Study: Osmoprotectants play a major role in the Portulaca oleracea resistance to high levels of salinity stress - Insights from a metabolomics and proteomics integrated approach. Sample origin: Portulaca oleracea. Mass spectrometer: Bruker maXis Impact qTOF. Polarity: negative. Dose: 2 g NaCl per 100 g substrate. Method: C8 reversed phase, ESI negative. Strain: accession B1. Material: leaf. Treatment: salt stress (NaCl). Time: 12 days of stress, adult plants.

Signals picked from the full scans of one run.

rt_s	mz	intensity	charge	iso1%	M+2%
808	297.2	6.4e2	-	-	-
810	190.9	7.9e2	-	-	-
811	309.2	1.1e3	-	-	-
812	99.9	7.4e2	-	-	-
814	89.0	5.9e2	-	-	-
817	321.1	2.7e4	1	16	3
817	389.1	1.9e3	-	-	-
817	277.1	1.6e3	-	-	-
818	149.0	1.0e3	-	-	-
819	297.2	5.6e2	-	-	-
822	190.9	6.4e2	-	-	-
825	192.9	7.2e2	-	-	-
831	114.9	7.6e2	-	-	-
834	311.2	1.9e4	1	17	-
837	190.9	7.6e2	-	-	-
838	379.2	1.2e3	-	-	-
839	297.2	5.9e2	-	-	-
840	313.2	1.1e3	-	-	-
844	325.2	2.4e3	1	27	-
844	192.9	9.6e2	-	-	-
847	90.9	6.8e2	-	-	-
850	114.9	6.6e2	-	-	-
851	461.1	1.6e3	-	-	-
851	411.1	1.4e3	-	-	-
851	559.3	5.8e2	-	-	-
853	421.1	7.8e3	1	27	21
853	389.1	1.3e3	-	-	-
853	121.0	1.2e3	-	-	-
853	321.1	2.6e5	1	13	2
853	277.1	6.7e4	1	12	2
853	462.1	8.7e2	-	-	-
853	427.1	7.4e2	-	-	-
854	665.3	2.4e3	1	36	-
854	425.1	7.2e2	-	-	-
855	216.9	7.9e2	-	-	-
859	89.0	5.4e2	-	-	-
859	297.2	9.1e2	-	-	-
862	114.9	8.4e2	-	-	-
864	313.2	7.9e2	-	-	-
864	118.9	6.1e2	-	-	-
869	89.0	7.3e2	-	-	-
870	379.2	1.0e3	-	-	-
871	216.9	6.3e2	-	-	-
875	146.9	6.0e2	-	-	-
876	297.2	9.6e2	-	-	-
877	132.9	7.4e2	-	-	-
881	359.1	7.2e2	-	-	-
881	216.9	6.2e2	-	-	-
883	291.2	2.4e3	-	-	-
886	146.9	7.8e2	-	-	-
887	256.8	6.8e2	-	-	-
888	192.9	1.2e3	-	-	-
888	433.3	6.7e2	-	-	-
888	216.9	6.7e2	-	-	-
888	184.9	6.3e2	-	-	-
889	353.2	6.5e2	-	-	-
891	113.9	7.4e2	-	-	-
895	407.2	7.3e2	-	-	-
895	184.9	6.2e2	-	-	-
897	277.1	2.5e3	1	26	-
897	90.9	7.8e2	-	-	-
899	445.1	1.1e3	-	-	-
899	374.2	8.9e2	-	-	-
900	305.2	3.3e4	1	17	3
900	373.2	4.8e3	-	-	-
901	216.9	6.6e2	-	-	-
901	453.1	7.0e2	-	-	-
902	407.2	7.4e2	-	-	-
903	117.9	2.2e3	-	-	-
904	216.9	6.8e2	-	-	-
905	184.9	8.8e2	-	-	-
906	192.9	6.6e2	-	-	-
908	118.9	6.5e2	-	-	-
909	84.0	5.6e2	-	-	-
912	118.9	8.4e2	-	-	-
913	256.8	6.9e2	-	-	-
915	319.2	2.4e3	1	28	-
915	299.3	9.1e2	-	-	-
916	165.0	5.7e2	-	-	-
918	116.9	2.1e4	-	-	-
919	145.9	6.9e2	-	-	-
921	165.0	6.9e2	-	-	-
923	114.9	1.2e3	-	-	-
924	340.2	2.0e3	-	-	-
927	184.9	7.6e2	-	-	-
929	339.2	8.5e3	-	-	-
930	265.1	6.2e2	-	-	-
930	113.9	1.9e3	-	-	-
932	160.9	6.0e2	-	-	-
932	115.9	4.8e4	-	-	-
932	132.9	3.0e3	-	-	-
932	434.3	5.6e2	-	-	-
933	118.9	6.9e2	-	-	-
935	341.2	6.2e2	-	-	-
936	160.9	8.5e2	-	-	-
936	99.9	9.9e3	-	-	-
936	312.8	7.6e2	-	-	-
937	100.9	1.9e3	-	-	-
938	184.9	7.0e2	-	-	-
939	144.9	7.5e3	-	-	-
939	121.0	5.0e2	-	-	-
941	184.9	5.8e2	-	-	-
942	200.9	7.1e2	-	-	-
942	339.2	8.0e3	-	-	-
943	434.3	7.4e2	-	-	-
945	145.9	1.2e3	-	-	-
946	118.9	6.0e2	-	-	-
946	379.2	6.8e2	-	-	-
947	212.9	8.9e2	-	-	-
947	157.0	6.8e2	-	-	-
947	455.2	1.1e3	-	-	-
948	409.2	9.3e2	-	-	-
948	181.0	9.6e2	-	-	-
949	121.0	8.0e2	-	-	-
950	459.3	9.1e2	-	-	-
950	200.9	6.2e2	-	-	-
951	212.9	7.1e2	-	-	-
953	397.2	1.2e3	-	-	-
954	103.0	6.0e2	-	-	-
955	305.2	6.8e2	-	-	-
956	212.9	8.4e2	-	-	-
956	265.1	8.2e2	-	-	-
958	361.2	5.1e2	-	-	-
958	434.3	6.7e2	-	-	-
961	160.9	9.0e2	-	-	-
963	422.2	8.2e2	-	-	-
964	294.2	1.0e3	-	-	-
965	323.2	6.8e2	-	-	-
965	421.2	2.7e3	-	-	-
965	113.0	6.8e3	-	-	-
966	293.2	5.6e3	-	-	-
967	305.2	5.4e2	-	-	-
968	121.0	7.8e2	-	-	-
968	379.2	6.5e2	-	-	-
968	160.9	5.5e2	-	-	-
969	165.0	1.1e3	-	-	-
969	323.2	9.2e2	-	-	-
971	322.1	1.0e3	-	-	-
977	316.9	6.2e2	-	-	-
977	212.9	6.4e2	-	-	-
978	121.0	7.1e2	-	-	-
979	367.3	9.7e2	-	-	-
979	379.2	8.6e2	-	-	-
981	114.9	6.0e2	-	-	-
981	434.3	5.2e2	-	-	-
982	316.9	7.9e2	-	-	-
985	325.2	1.6e4	-	-	-
985	181.0	1.2e3	-	-	-
986	501.2	6.6e2	-	-	-
986	103.0	5.7e2	-	-	-
986	145.9	7.4e2	-	-	-
986	394.2	6.3e2	-	-	-
987	157.0	6.9e2	-	-	-
988	117.9	7.0e2	-	-	-
989	407.2	1.3e3	-	-	-
989	103.0	5.8e2	-	-	-
992	340.2	1.7e3	-	-	-
993	433.3	1.5e4	-	-	-
994	89.0	2.6e3	-	-	-
1000	518.2	8.5e2	-	-	-
1000	297.2	1.7e3	-	-	-
1000	84.0	1.2e3	-	-	-
1001	434.3	1.1e4	-	-	-
1001	100.9	9.2e2	-	-	-
1003	433.3	6.3e4	-	-	-
1003	502.3	2.2e3	-	-	-
1003	491.2	9.1e2	-	-	-
1004	501.2	8.6e3	-	-	-
1004	121.0	8.6e2	-	-	-
1004	434.3	1.4e4	1	14	-
1004	517.2	1.5e3	-	-	-
1004	506.3	8.2e2	-	-	-
1004	569.2	1.3e3	-	-	-
1005	117.9	7.8e2	-	-	-
1006	326.2	6.2e3	-	-	-
1007	325.2	3.6e4	-	-	-
1010	383.1	6.9e2	-	-	-
1012	393.2	5.4e3	1	23	-
1012	529.1	6.9e2	-	-	-
1012	403.3	5.7e2	-	-	-
1013	379.2	1.2e3	-	-	-
1013	461.2	8.7e2	-	-	-
1015	249.0	8.2e3	-	-	-
1015	238.9	8.4e2	-	-	-
1015	145.9	5.4e2	-	-	-
1015	384.9	2.4e3	-	-	-
1015	117.9	7.1e2	-	-	-
1015	181.0	3.6e3	-	-	-
1016	316.9	5.3e3	-	-	-
1016	452.9	1.1e3	-	-	-
1016	113.0	1.7e4	-	-	-
1017	468.9	8.8e2	-	-	-
1018	400.9	1.7e3	-	-	-
1018	484.9	1.1e3	-	-	-
1018	355.2	6.2e2	-	-	-
1019	100.9	8.1e2	-	-	-
1019	212.9	6.9e2	-	-	-
1019	416.9	1.6e3	-	-	-
1020	129.0	3.0e3	-	-	-
1020	332.9	2.8e3	-	-	-
1020	348.9	2.2e3	-	-	-
1020	103.0	1.3e3	-	-	-
1020	238.9	7.8e2	-	-	-
1020	157.0	7.1e2	-	-	-
1020	432.9	9.5e2	-	-	-
1020	500.8	9.5e2	-	-	-
1020	264.9	4.4e3	-	-	-
1021	364.9	1.0e3	-	-	-
1021	280.9	1.9e3	-	-	-
1021	196.9	1.6e3	-	-	-
1021	145.9	6.2e2	-	-	-
1023	379.2	8.7e2	-	-	-
1023	333.1	1.3e3	-	-	-
1023	84.0	6.8e2	-	-	-
1023	130.0	1.8e3	-	-	-
1023	409.1	1.6e3	-	-	-
1024	325.2	3.7e4	-	-	-
1024	265.1	1.0e4	1	17	-
1024	327.2	1.6e3	-	-	-
1024	277.1	1.0e3	-	-	-
1024	410.2	7.5e2	-	-	-
1024	311.2	5.7e3	1	17	-
1024	339.2	4.9e3	1	23	-
1024	297.1	3.2e3	-	-	-
1024	231.9	2.1e3	-	-	-
1024	113.9	9.0e2	-	-	-
1025	146.9	1.9e3	-	-	-
1025	330.8	1.7e3	-	-	-
1025	182.9	1.2e3	-	-	-
1025	323.9	1.1e3	-	-	-
1025	340.9	7.9e3	-	-	-
1025	342.9	5.3e3	-	-	-
1025	192.9	4.9e3	-	-	-
1025	90.9	2.7e3	-	-	-
1025	194.9	2.1e3	-	-	-
1025	344.9	1.5e3	-	-	-
1025	92.9	9.1e2	-	-	-
1025	490.8	1.6e3	-	-	-
1025	175.0	1.6e3	-	-	-
1025	322.9	1.4e3	-	-	-
1025	189.9	1.1e3	-	-	-
1025	316.9	7.4e2	-	-	-
1025	179.0	6.3e2	-	-	-
1026	338.9	1.8e3	-	-	-
1026	235.9	8.4e2	-	-	-
1027	152.9	6.7e2	-	-	-
1029	134.9	7.3e2	-	-	-
1029	180.9	2.3e3	-	-	-
1031	328.8	7.3e2	-	-	-
1031	170.9	1.2e3	-	-	-
1031	326.8	1.2e3	-	-	-
1031	172.9	8.2e2	-	-	-
1032	102.9	1.4e3	-	-	-
1032	197.9	7.2e2	-	-	-
1033	336.9	2.2e3	-	-	-
1034	190.9	5.3e3	-	-	-
1034	317.9	6.0e2	-	-	-
1035	146.9	2.7e3	-	-	-
1035	171.9	1.1e3	-	-	-
1035	498.8	9.2e2	-	-	-
1035	207.9	1.0e3	-	-	-
1035	453.8	5.9e2	-	-	-
1035	235.9	1.2e3	-	-	-
1037	170.9	1.1e3	-	-	-
1037	160.8	1.8e3	-	-	-
1037	162.8	1.7e3	-	-	-
1037	197.8	1.6e3	-	-	-
1037	205.8	7.9e2	-	-	-
1037	95.0	7.5e2	-	-	-
1037	157.9	1.3e3	-	-	-
1037	207.8	1.1e3	-	-	-
1037	195.8	9.7e2	-	-	-
1037	125.9	9.2e2	-	-	-
1037	161.9	7.0e2	-	-	-
1038	159.9	7.8e2	-	-	-
1040	215.9	6.1e2	-	-	-
1041	116.9	6.9e3	1	12	-
1041	207.9	6.7e2	-	-	-
1041	115.9	2.3e3	-	-	-
1041	144.9	2.3e3	-	-	-
1045	235.9	2.1e3	-	-	-
1047	498.8	1.6e3	-	-	-
1047	171.9	9.3e2	-	-	-
1048	352.9	2.2e3	-	-	-
1048	469.8	1.4e3	-	-	-
1048	317.9	7.6e2	-	-	-
1049	326.8	1.1e3	-	-	-
1049	307.9	1.8e3	-	-	-
1050	103.9	1.3e3	-	-	-
1050	336.9	3.0e3	-	-	-
1051	262.9	1.1e3	-	-	-
1051	453.8	9.0e2	-	-	-
1052	190.9	5.1e3	-	-	-
1056	225.9	7.6e2	-	-	-
1065	262.9	5.8e2	-	-	-
1070	207.0	5.8e2	-	-	-
1079	113.0	5.3e2	-	-	-
1086	207.0	6.6e2	-	-	-
1103	97.0	6.4e2	-	-	-
1110	207.0	6.6e2	-	-	-
1113	97.0	6.4e2	-	-	-
1131	235.9	8.1e2	-	-	-
1144	190.9	6.6e2	-	-	-
1147	235.9	6.1e2	-	-	-
1163	235.9	7.0e2	-	-	-
1169	235.9	6.7e2	-	-	-
